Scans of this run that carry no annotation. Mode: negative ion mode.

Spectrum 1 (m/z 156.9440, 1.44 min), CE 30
LARGE [> 25 %]: m/z 59.014
SMALL [≤ 25 %]: m/z 154.947,60.017

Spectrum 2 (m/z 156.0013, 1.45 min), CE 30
LARGE [> 25 %]: m/z 59.014

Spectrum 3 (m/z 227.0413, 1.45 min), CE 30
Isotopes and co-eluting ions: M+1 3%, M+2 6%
LARGE [> 25 %]: m/z 59.014
SMALL [≤ 25 %]: m/z 167.020,60.017

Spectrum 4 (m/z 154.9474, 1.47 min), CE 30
LARGE [> 25 %]: m/z 154.947,59.014
SMALL [≤ 25 %]: m/z 94.981,60.017

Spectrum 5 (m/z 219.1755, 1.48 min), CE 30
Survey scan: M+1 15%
LARGE [> 25 %]: m/z 219.175
SMALL [≤ 25 %]: m/z 217.002,178.985,175.996,174.992,172.957,156.943,154.947,135.030,61.988,60.017,59.014

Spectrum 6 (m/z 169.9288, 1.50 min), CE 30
LARGE [> 25 %]: m/z 84.951,82.954,61.988
SMALL [≤ 25 %]: m/z 153.092,150.989,127.113,125.097,89.024

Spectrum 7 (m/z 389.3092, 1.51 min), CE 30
LARGE [> 25 %]: m/z 59.014
SMALL [≤ 25 %]: m/z 299.028,282.995,274.880,141.017,91.919,61.988,60.017

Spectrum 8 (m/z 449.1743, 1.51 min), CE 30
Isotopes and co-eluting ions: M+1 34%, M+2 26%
LARGE [> 25 %]: m/z 61.988
SMALL [≤ 25 %]: m/z 412.826,299.028,59.014

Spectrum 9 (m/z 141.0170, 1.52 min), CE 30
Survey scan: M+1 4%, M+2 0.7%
LARGE [> 25 %]: m/z 59.014
SMALL [≤ 25 %]: m/z 60.017

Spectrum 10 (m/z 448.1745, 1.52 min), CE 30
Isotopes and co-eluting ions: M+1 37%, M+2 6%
LARGE [> 25 %]: m/z 61.988
SMALL [≤ 25 %]: m/z 59.014

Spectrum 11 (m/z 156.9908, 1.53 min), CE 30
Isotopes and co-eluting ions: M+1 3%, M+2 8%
LARGE [> 25 %]: m/z 59.014
SMALL [≤ 25 %]: m/z 154.947,60.017

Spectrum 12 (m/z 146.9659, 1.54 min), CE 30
LARGE [> 25 %]: m/z 61.988

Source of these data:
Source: Homo sapiens
Instrument: Thermo Q Exactive Orbitrap
Study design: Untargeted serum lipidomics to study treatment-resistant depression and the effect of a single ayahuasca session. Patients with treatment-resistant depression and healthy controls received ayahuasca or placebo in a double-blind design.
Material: blood serum
Treatment: ayahuasca
Clinical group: healthy control
Sample: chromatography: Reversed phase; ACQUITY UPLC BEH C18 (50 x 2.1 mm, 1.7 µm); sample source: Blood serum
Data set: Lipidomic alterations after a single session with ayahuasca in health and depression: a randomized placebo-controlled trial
